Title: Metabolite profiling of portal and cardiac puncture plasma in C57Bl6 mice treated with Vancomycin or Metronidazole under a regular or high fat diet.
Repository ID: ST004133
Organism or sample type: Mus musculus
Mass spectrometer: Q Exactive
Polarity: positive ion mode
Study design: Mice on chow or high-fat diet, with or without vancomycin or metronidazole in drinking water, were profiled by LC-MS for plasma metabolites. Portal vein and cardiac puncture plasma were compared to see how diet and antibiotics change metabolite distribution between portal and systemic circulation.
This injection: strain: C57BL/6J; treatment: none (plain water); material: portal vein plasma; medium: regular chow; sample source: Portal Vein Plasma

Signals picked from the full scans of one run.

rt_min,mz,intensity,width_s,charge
5.94,323.194,2.7e5,3,1
5.94,284.329,9.3e5,3,1
5.94,226.142,4.7e5,6,1
5.95,214.251,2.1e6,3,1
5.95,216.031,2.0e6,4,1
5.95,230.246,1.7e6,3,1
5.96,615.450,2.9e5,4,2
5.96,331.037,2.0e5,4,1
5.96,309.055,2.7e6,3,1
5.96,231.169,2.1e6,4,1
5.96,146.979,1.4e6,9,-
5.96,87.055,2.4e5,29,-
5.97,402.355,2.9e5,3,1
5.97,391.281,2.1e5,70,-
5.98,278.246,2.4e5,3,1
5.98,172.205,2.4e5,3,-
5.98,474.253,2.0e5,3,1
5.99,314.303,2.8e5,3,1
5.99,158.026,1.0e6,24,-
5.99,156.032,5.8e5,5,-
5.99,339.204,5.1e5,3,1
6.00,150.054,2.7e5,4,-
6.00,563.724,2.0e5,5,-
6.00,143.153,1.9e5,31,-
6.01,218.047,2.1e6,4,1
6.01,509.157,1.1e6,3,1
6.01,342.261,2.3e5,3,1
6.01,320.292,2.1e5,4,-
6.01,460.237,2.1e5,3,1
6.03,282.046,2.3e5,3,-
6.03,364.118,2.1e5,2,-
6.03,218.156,3.6e5,6,-
6.04,630.164,2.9e5,2,1
6.04,182.189,2.8e5,4,-
6.04,186.220,4.9e5,4,1
6.04,465.811,4.6e5,3,1
6.04,463.812,1.9e5,3,-
6.05,353.219,1.6e6,3,1
6.05,202.215,6.3e5,3,1
6.05,773.153,3.9e5,2,1
6.05,96.769,1.8e5,3,-
6.06,81.016,1.3e6,2,-
6.06,195.148,3.1e5,3,-
6.06,306.240,2.7e5,3,-
6.06,139.020,1.9e5,3,-
6.06,425.037,3.3e5,3,1
6.06,510.355,2.1e5,3,-
6.07,409.063,8.0e5,3,1
6.07,198.184,5.0e5,71,-
6.07,139.122,2.7e5,24,-
6.07,135.101,2.6e5,69,-
6.07,637.462,2.9e5,3,-
6.07,302.212,9.8e5,3,1
6.08,140.070,3.9e5,3,-
6.08,319.220,2.0e5,7,-
6.08,144.981,2.2e6,21,1
6.09,228.267,4.2e5,3,1
6.09,637.964,2.0e5,4,2
6.09,231.115,7.0e5,66,-
6.10,146.979,1.4e6,7,-
6.10,202.052,4.6e5,4,1
6.11,460.308,2.7e5,4,1
6.11,81.017,1.2e6,9,-
6.11,437.232,4.3e5,3,1
6.11,300.197,9.9e5,3,1
6.12,455.185,2.8e6,3,1
6.12,228.096,1.1e6,3,-
6.12,250.078,1.1e6,5,1
6.12,430.227,7.5e5,3,1
6.12,628.323,3.0e5,4,1
6.12,199.062,2.1e5,5,-
6.12,118.085,6.6e5,2,1
6.13,300.287,4.0e5,5,1
6.13,254.210,1.7e6,3,1
6.13,477.167,2.4e5,3,1
6.14,517.302,2.7e5,5,1
6.14,521.254,1.8e5,6,-
6.14,124.086,4.4e5,25,-
6.14,245.088,3.1e5,4,-
6.15,173.106,1.2e6,3,1
6.15,173.077,3.2e5,6,1
6.15,206.080,2.7e5,4,-
6.15,136.075,2.0e5,4,-
6.15,516.298,9.8e5,6,-
6.15,102.127,8.6e5,25,1
6.15,338.084,7.1e5,7,1
6.15,101.070,4.7e5,18,-
6.15,201.112,2.9e5,3,-
6.16,292.225,2.5e5,3,1
6.16,171.185,2.7e5,32,-
6.17,124.086,4.5e5,3,-
6.17,124.075,3.0e5,3,1
6.17,264.078,8.4e5,3,1
6.17,360.147,2.6e5,3,1
6.17,221.044,2.5e5,5,-
6.18,144.174,2.4e5,3,-
6.19,102.127,7.6e5,2,-
6.19,86.059,7.5e5,4,-
6.19,274.181,3.6e5,3,-
6.19,100.111,2.3e5,38,-
6.19,79.023,1.8e5,1,-
6.19,365.102,2.7e6,3,-
6.19,232.062,2.3e6,3,-
6.19,277.087,9.4e5,3,-
6.19,189.122,6.8e5,3,-
6.19,79.023,3.4e5,3,-
6.19,353.097,2.9e5,1,-
6.20,343.120,1.0e6,3,-
6.20,354.135,6.2e5,2,-
6.20,247.079,5.9e5,2,-
6.20,77.037,5.8e5,2,-
6.20,91.053,4.7e5,1,-
6.20,546.162,5.4e5,2,-
6.21,369.381,1.4e6,2,-
6.21,246.071,1.0e6,1,-
6.21,248.073,9.0e5,1,-
6.22,543.236,2.9e6,3,1
6.22,78.045,1.3e6,2,-
6.22,144.080,1.2e6,3,-
6.22,77.037,1.3e6,1,-
6.23,640.527,8.3e5,4,-
6.23,230.043,1.8e6,2,-
6.23,123.060,1.7e6,3,-
6.23,208.042,1.2e6,4,-
6.23,408.442,7.5e5,2,-
6.23,120.056,7.2e5,2,-
6.24,107.048,5.5e5,3,-
6.24,206.033,2.0e6,3,-
6.24,118.064,1.9e6,3,-
6.24,160.127,1.7e6,4,-
6.24,408.452,7.0e5,3,-
6.24,160.187,6.4e5,4,-
6.25,160.129,8.0e5,3,-
6.25,126.065,5.9e5,1,-
6.26,104.057,4.8e5,4,-
6.26,103.053,2.9e6,1,-
6.26,640.511,1.2e6,3,-
6.27,454.075,1.4e6,2,-
6.28,704.101,2.3e6,2,-
6.28,130.158,1.1e6,7,-
6.28,581.084,4.3e5,3,-
6.28,127.021,1.8e6,3,-
6.28,398.030,1.3e6,3,-
6.28,158.026,1.1e6,21,-
6.28,146.979,9.0e5,7,-
6.29,108.011,1.9e6,3,-
6.29,376.048,1.5e6,2,-
6.29,211.062,1.3e6,3,-
6.29,194.036,7.6e5,3,-
6.29,273.017,6.5e5,3,-
6.29,213.059,6.2e5,1,-
6.29,319.108,5.9e5,3,-
6.29,167.047,2.1e6,3,-
6.29,501.063,1.9e6,2,-
6.29,626.075,9.6e5,2,-
6.29,198.184,6.0e5,20,-
6.29,160.127,3.1e5,2,-
6.30,523.045,8.3e5,2,-
6.30,163.132,8.0e5,20,-
6.30,80.024,6.1e5,15,-
6.30,143.048,3.9e5,2,-
6.30,271.272,3.4e5,2,-
6.30,221.090,2.7e6,3,1
6.30,127.018,7.3e5,3,-
6.30,309.178,4.1e5,2,-
6.30,139.122,3.9e5,11,-
6.30,114.091,2.8e5,2,-
6.31,151.096,6.3e5,17,-
6.31,333.124,4.7e5,2,-
6.31,112.050,4.0e5,2,-
6.31,681.487,2.6e5,2,-
6.31,219.075,6.6e5,3,-
6.31,149.999,3.8e5,3,-
6.31,77.038,1.8e5,2,-
6.31,196.153,2.1e5,5,-
6.32,145.169,2.3e5,6,-
6.32,502.289,2.2e6,3,1
6.32,239.147,4.7e5,18,-
6.32,100.075,2.6e5,10,-
6.32,143.153,2.5e5,6,-
6.33,169.985,8.5e5,4,-
6.33,286.272,5.8e5,3,-
6.33,240.179,3.1e5,6,-
6.33,300.199,2.3e5,6,-
6.33,87.055,2.1e5,5,-
6.33,195.122,1.0e6,19,1
6.33,122.096,3.1e5,18,-
6.33,123.091,2.2e5,10,-
6.34,208.116,2.2e5,4,-
6.34,81.017,8.9e5,5,-
6.34,101.070,6.0e5,5,-
6.34,257.093,3.2e5,3,-
6.34,391.281,2.5e5,19,-
6.34,141.065,2.4e5,2,-
6.34,504.334,1.8e5,4,-
6.35,102.127,1.2e6,5,1
6.35,327.065,1.0e6,4,1
6.35,173.164,6.7e5,3,1
6.35,438.295,4.0e5,3,1
6.35,217.103,2.7e5,8,-
6.35,166.085,2.1e5,3,-
6.35,143.081,2.1e5,3,-
6.36,132.101,4.2e5,4,-
6.36,104.061,3.6e5,2,-
6.36,365.103,9.0e5,7,1
6.36,423.268,7.2e5,3,1
6.36,259.073,2.7e5,4,-
6.36,135.101,2.5e5,17,-
6.37,360.147,5.6e5,7,1
6.37,548.271,2.0e5,6,1
6.38,481.259,5.4e5,3,1
6.38,205.047,3.8e5,2,-
6.38,255.078,1.1e6,3,1
6.38,265.080,6.3e5,4,-
6.38,173.070,2.2e5,2,-
6.39,221.090,2.1e6,3,-
6.39,207.111,3.8e5,3,-
6.39,281.111,3.3e5,3,-
6.39,192.088,2.4e5,2,-
6.39,175.086,2.5e6,3,1
6.39,560.323,1.2e6,6,1
6.39,191.080,1.0e6,3,-
6.39,544.166,4.4e5,5,1
6.39,505.307,2.0e5,2,-
6.39,103.053,2.0e5,3,-
6.40,121.064,1.4e6,2,1
6.40,565.279,4.2e5,5,-
6.40,604.141,2.7e6,3,1
6.40,203.051,7.0e5,2,-
6.40,222.094,2.5e5,3,-
6.41,226.052,2.6e6,5,1
6.41,502.289,2.2e6,3,1
6.41,626.121,6.1e5,4,-
6.41,504.304,6.1e5,3,-
6.41,104.061,5.7e5,5,1
6.41,425.078,1.9e6,4,1
6.41,138.090,7.6e5,4,1
6.41,167.015,2.8e5,5,-
6.41,121.087,2.6e5,3,-
6.42,627.124,1.9e5,4,-
6.42,77.038,1.8e5,2,-
6.42,480.306,2.8e6,3,1
6.42,220.062,1.8e5,4,-
6.43,246.015,1.0e6,6,1
6.43,126.054,2.0e5,13,-
6.43,102.127,1.1e6,5,-
6.43,308.192,1.9e5,3,-
6.44,140.999,3.3e5,12,-
6.44,468.306,2.2e5,3,-
6.44,205.096,4.3e5,3,-
6.44,244.225,3.2e5,3,-
6.44,88.112,2.4e5,3,-
6.44,111.091,1.8e5,3,-
6.45,264.050,5.9e5,3,1
6.45,124.086,5.2e5,19,-
6.45,120.080,4.8e5,1,-
6.45,277.174,3.2e5,3,-
6.45,143.153,2.1e5,13,-
6.45,500.272,4.2e5,8,1
6.45,272.231,2.1e5,3,-
6.46,315.135,6.5e5,3,1
6.46,385.376,4.8e5,3,-
6.46,476.272,9.2e5,3,1
6.46,441.279,5.0e5,3,1
6.46,285.288,2.6e5,3,-
6.47,443.294,1.7e6,3,1
6.47,332.163,1.3e6,4,-
6.47,312.186,2.4e5,4,-
6.47,220.135,2.1e5,3,-
6.47,120.080,1.2e6,3,-
6.48,762.459,5.6e5,2,1
6.48,77.293,2.9e5,3,-
6.48,639.331,6.7e5,3,1
6.48,333.165,1.9e5,3,-
6.49,617.349,4.3e5,2,1
6.49,353.142,8.4e5,4,1
6.49,90.275,1.9e5,4,-
6.50,409.288,1.6e6,6,1
6.50,450.285,4.1e5,5,-
6.50,264.194,2.6e5,4,-
6.50,118.064,2.4e5,3,-
6.50,156.137,2.1e5,4,-
6.50,452.274,2.0e5,2,-
6.50,116.106,1.9e5,16,-
6.51,171.185,3.8e5,19,-
6.51,449.281,1.5e6,5,-
6.51,394.182,9.4e5,5,-
6.51,100.111,7.4e5,3,1
6.51,106.823,3.1e5,5,-
6.51,396.179,3.0e5,4,-
6.51,146.153,2.7e5,3,-
6.51,123.091,2.0e5,6,-
6.52,171.148,8.0e5,17,1
6.52,214.154,5.9e5,5,2
6.52,156.101,4.8e5,5,-
6.52,128.106,3.9e5,6,1
6.52,218.047,2.6e5,4,-
6.52,204.040,2.1e5,5,-
6.52,101.070,7.4e5,15,-
6.53,272.206,7.2e5,5,1
6.53,173.077,3.7e5,4,-
6.54,102.127,1.5e6,10,-
6.54,90.976,5.0e5,6,-
6.54,204.057,1.8e5,2,-
6.54,140.999,3.0e5,11,-
6.54,115.069,9.0e5,1,-
6.55,399.305,8.4e5,2,1
6.55,357.345,2.4e5,3,1
6.56,200.073,7.7e5,3,-
6.56,158.153,2.6e5,4,-
6.56,217.103,2.3e5,5,-
6.57,201.068,4.1e5,3,-
6.57,86.071,4.4e5,3,-
6.57,289.045,4.0e5,3,-
6.57,160.132,3.9e5,3,1
6.57,291.043,2.2e5,3,-
6.58,115.062,9.2e5,3,1
6.58,456.402,2.1e5,3,-
6.58,790.566,2.4e6,3,1
6.58,520.330,2.0e6,4,1
6.58,249.105,1.5e6,3,1
6.58,790.603,9.3e5,3,1
6.58,489.222,3.0e5,3,1
6.59,354.182,9.6e5,3,1
6.59,454.386,2.6e5,3,-
6.59,340.282,2.4e5,3,-
6.60,376.164,2.2e5,3,-
6.60,766.567,1.9e6,3,1
6.60,173.070,8.8e5,3,1
6.60,604.350,7.9e5,5,1
6.61,415.300,4.9e5,3,1
6.61,764.551,3.4e5,4,1
6.62,795.600,9.4e5,5,-
6.62,86.948,6.0e5,1,-
6.62,89.617,3.7e5,2,-
6.62,86.949,1.2e6,1,-
6.63,89.615,2.4e5,3,-
6.63,427.386,3.9e5,3,1
6.64,794.597,2.1e6,5,-
6.64,792.581,1.9e6,4,1
6.64,87.060,1.1e6,2,1
6.64,794.559,5.0e5,4,1
6.64,272.256,2.2e5,4,-
6.64,796.576,1.8e6,4,1
6.64,118.064,2.9e5,10,-
6.65,146.091,4.5e5,3,-
6.65,227.077,2.2e5,3,-
6.65,87.061,2.1e6,3,-
6.65,792.545,7.4e5,3,1
6.65,159.091,5.4e5,3,1
6.65,276.099,4.5e5,3,1
6.66,87.060,1.7e6,3,1
6.66,796.612,8.2e5,4,1
6.66,195.638,3.6e5,2,-
6.66,87.396,3.5e5,2,-
6.66,87.172,3.1e5,4,-
6.66,146.059,2.2e5,3,-
6.66,778.531,6.0e5,3,1
6.66,86.724,4.3e5,3,-
6.66,428.371,9.2e5,3,1
6.66,86.726,6.3e5,3,-
6.66,87.508,5.1e5,1,-
6.67,234.068,1.6e6,3,1
6.67,329.314,2.0e5,3,-
6.67,798.591,7.1e5,3,1
6.67,768.546,5.5e5,3,1
6.68,426.355,2.0e6,3,1
6.69,87.172,1.5e6,3,-
6.69,742.569,6.7e5,3,1
6.69,770.595,6.4e5,5,-
6.69,787.520,4.6e5,3,-
6.69,87.174,2.2e6,3,-
6.69,87.285,1.0e6,3,-
6.69,196.646,5.1e5,2,-
6.69,380.253,2.6e5,3,-
6.70,87.509,2.9e6,3,-
6.70,87.508,2.2e6,3,-
6.70,84.282,1.1e6,1,-
6.70,196.897,2.0e5,3,-
6.70,770.561,1.3e6,4,1
6.70,117.065,4.1e5,3,-
6.70,87.619,4.0e5,1,-
6.70,87.622,3.9e5,3,-
6.70,209.091,3.2e5,4,-
6.70,301.119,2.9e5,3,-
6.71,84.393,1.6e6,1,-
6.71,771.600,2.4e5,4,-
6.72,399.355,2.7e5,1,-
6.72,184.072,1.2e6,12,-
6.72,424.339,5.8e5,4,-
6.73,84.507,2.1e6,1,-
6.73,84.058,2.0e5,5,-
6.73,772.612,5.1e5,4,1
6.73,84.059,3.2e5,3,-
6.73,84.730,2.3e5,4,-
6.74,769.552,2.5e5,5,-
6.74,84.059,2.6e5,3,-
6.75,84.507,2.2e6,2,-
6.75,84.619,1.1e6,5,-
6.75,189.889,3.1e5,5,-
